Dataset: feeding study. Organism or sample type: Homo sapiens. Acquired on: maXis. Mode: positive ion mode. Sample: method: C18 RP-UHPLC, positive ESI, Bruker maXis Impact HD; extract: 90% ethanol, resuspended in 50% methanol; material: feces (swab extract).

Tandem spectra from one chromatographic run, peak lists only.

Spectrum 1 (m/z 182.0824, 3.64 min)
**>25%** 136.076
**5-25%** 77.038 91.056 93.070 120.079 121.081 122.060 123.081 125.007 135.094 137.080 163.089
**<5%** 97.967 108.083

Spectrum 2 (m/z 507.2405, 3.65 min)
**>25%** 137.096 164.073 182.082 285.136 295.119 295.154 347.159 504.255 507.241
**5-25%** 85.029 155.107 165.093 267.124 505.260

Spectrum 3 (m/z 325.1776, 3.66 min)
**>25%** 136.076 164.072
**5-25%** 124.076 165.075 182.082
**<5%** 126.092 137.079 152.072

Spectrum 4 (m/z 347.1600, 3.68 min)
**>25%** 120.081 185.072 204.065 231.078 345.145 347.159
**5-25%** 118.069 130.066 148.074 159.094 167.063 186.075 239.118 285.126

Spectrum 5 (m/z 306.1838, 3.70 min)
**>25%** 180.103
**5-25%** 110.071 120.082 121.089 136.077 138.092 149.072 164.072 181.105 232.122 289.157 306.182
**<5%** 126.092 162.093

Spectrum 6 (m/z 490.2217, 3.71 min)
**>25%** 347.127 348.127
**5-25%** 120.081 124.077 125.006 136.077 138.092 145.043 170.064 229.155 286.106 301.119 311.105 329.114

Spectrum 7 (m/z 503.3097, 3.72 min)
**>25%** 89.060 133.087 177.113
**5-25%** 86.098 110.072 120.081 126.091 164.072 173.128 180.101 182.080 361.142 378.181 486.231

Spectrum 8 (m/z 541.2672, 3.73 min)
**>25%** 539.270
**5-25%** 213.125 481.268 541.270
**<5%** 164.073 187.092 482.266

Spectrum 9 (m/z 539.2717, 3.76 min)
**>25%** 213.126 283.117 539.273
**5-25%** 70.066 116.071 120.081 136.078 166.087 180.103 199.182 203.107 215.085 279.119 481.258

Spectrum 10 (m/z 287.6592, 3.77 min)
**>25%** 124.077 166.088 219.115
**5-25%** 96.082 120.082 125.007 126.014 127.022 159.093 160.100 162.093 204.091 220.118 262.158

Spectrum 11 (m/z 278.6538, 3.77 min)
**>25%** 124.077 219.116
**5-25%** 96.082 120.083 125.006 126.015 127.022 132.080 159.094 160.100 162.093 204.092 220.119 262.158

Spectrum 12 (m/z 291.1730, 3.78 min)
**>25%** 124.077 125.081 166.088 219.115 220.118
**5-25%** 96.081 120.083 125.006 159.093 160.100 162.093 167.091 204.093 221.121

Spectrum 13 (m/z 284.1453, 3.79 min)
**>25%** 124.077 166.088 219.115
**5-25%** 120.081 125.007 126.014 127.022 145.045 159.094 160.101 162.093 179.069 204.091 262.157

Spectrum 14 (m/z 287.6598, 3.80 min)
**>25%** 124.077 166.088 219.115
**5-25%** 96.082 120.082 125.007 126.014 159.093 160.101 162.093 179.069 204.092 220.118 262.158

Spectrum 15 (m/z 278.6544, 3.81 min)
**>25%** 124.077 219.115
**5-25%** 96.081 120.082 125.005 125.083 127.022 159.092 160.101 162.091 180.104 204.091 218.156 262.156

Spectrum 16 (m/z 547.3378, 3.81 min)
**>25%** 89.061 133.087
**5-25%** 84.083 87.045 120.081 131.072 134.091 136.077 164.074 177.115 180.104 215.142 267.160 329.154

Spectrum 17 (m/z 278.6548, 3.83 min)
**>25%** 124.077 219.116
**5-25%** 96.081 120.082 125.007 126.015 127.022 132.082 145.079 159.094 160.100 162.094 204.092 220.117

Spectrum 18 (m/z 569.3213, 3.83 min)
**>25%** 569.322
**5-25%** 213.127
**<5%** 116.073 138.093 145.046 180.104 214.129 217.102 219.115 245.099 267.160 342.188 388.173 556.304

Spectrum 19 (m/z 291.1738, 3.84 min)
**>25%** 124.077 166.089 219.116 220.119
**5-25%** 108.082 125.007 126.014 145.045 159.093 160.100 162.094 168.103 204.092 262.159

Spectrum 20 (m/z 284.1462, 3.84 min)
**>25%** 124.077 166.088 219.116
**5-25%** 96.083 106.066 120.082 125.007 145.045 159.093 160.101 162.094 179.069 204.092 262.159

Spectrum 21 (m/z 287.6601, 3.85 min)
**>25%** 124.077 166.088 219.116
**5-25%** 120.082 125.007 126.014 145.045 159.094 160.101 162.093 179.069 204.092 220.118 262.158

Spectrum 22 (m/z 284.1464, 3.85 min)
**>25%** 124.077 166.088 219.116
**5-25%** 106.066 120.082 125.007 126.014 127.022 145.045 159.094 160.101 162.094 204.092 262.159

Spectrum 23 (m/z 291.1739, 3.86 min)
**>25%** 219.115
**5-25%** 108.082 124.077 125.007 126.015 126.093 145.045 159.093 160.101 162.093 166.088 168.103 204.092 220.119

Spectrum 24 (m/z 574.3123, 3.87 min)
**>25%** 124.077 125.007 138.093 145.045 219.115 239.088 265.104 284.147 294.130 342.184 388.174 433.231 556.302 558.315

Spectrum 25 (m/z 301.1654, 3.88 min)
**>25%** 114.069 115.077 125.007 127.022 132.082 144.081 153.086 159.093 169.072 170.071 180.104 187.089 204.091 248.106

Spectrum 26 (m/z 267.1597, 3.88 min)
**>25%** 267.158
**5-25%** 123.083 124.079 127.023 159.093 166.088 184.091 249.152
**<5%** 95.049 110.069 128.063 149.099 162.090 265.142

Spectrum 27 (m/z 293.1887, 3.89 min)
**>25%** 83.087 108.082 126.092 138.093 150.093 151.078 162.093 166.088 180.103 194.120 219.114
**5-25%** 120.082 124.078 168.102

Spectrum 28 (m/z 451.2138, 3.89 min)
**>25%** 126.093 136.078 151.113 164.072 166.088 180.104 182.084 190.052 218.047 236.057 254.069 307.132 325.143 326.130

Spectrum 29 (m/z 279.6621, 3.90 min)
**>25%** 110.061 120.082 125.007 125.085 126.014 127.022 162.093 180.104 219.115 262.158
**5-25%** 95.051 164.072 190.136 263.164

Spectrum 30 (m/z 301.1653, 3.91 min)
**>25%** 115.076 124.077 125.007 127.022 132.081 144.082 153.086 159.093 169.072 170.070 180.104 187.088 204.092 248.106
